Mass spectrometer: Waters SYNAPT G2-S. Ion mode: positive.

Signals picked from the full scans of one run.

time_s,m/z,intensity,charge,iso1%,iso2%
522,279.154,2.1e3,-,-,-
522,458.471,1.6e3,-,-,-
522,215.138,1.1e3,-,-,-
522,292.102,9.8e2,-,-,-
522,344.146,6.9e2,-,-,-
522,625.289,6.3e2,-,-,-
522,483.245,6.0e2,-,-,-
522,284.081,5.7e2,-,-,-
522,336.164,5.5e2,-,-,-
522,378.116,4.9e2,-,-,-
523,138.055,1.0e3,-,-,-
523,242.102,8.4e2,-,-,-
523,351.179,7.1e2,-,-,-
523,762.217,5.1e2,-,-,-
523,162.055,4.6e2,-,-,-
524,228.097,1.4e3,-,-,-
524,368.180,1.2e3,-,-,-
524,396.211,1.1e3,-,-,-
524,182.092,7.9e2,-,-,-
524,200.056,7.2e2,-,-,-
524,198.087,5.6e2,-,-,-
525,342.118,1.7e3,-,-,-
525,338.143,1.6e3,-,-,-
525,156.065,1.1e3,-,-,-
525,298.101,7.4e2,-,-,-
525,273.144,6.9e2,-,-,-
525,527.200,6.6e2,-,-,-
525,280.101,6.3e2,-,-,-
525,421.144,5.8e2,-,-,-
525,288.165,4.7e2,-,-,-
525,127.050,4.7e2,-,-,-
526,319.150,2.2e3,-,-,-
526,835.237,8.8e2,-,-,-
526,365.104,8.0e2,-,-,-
526,253.154,7.4e2,-,-,-
526,219.098,7.3e2,-,-,-
526,284.160,6.7e2,-,-,-
526,288.119,5.4e2,-,-,-
526,829.366,4.7e2,-,-,-
527,384.091,1.3e3,1,24,-
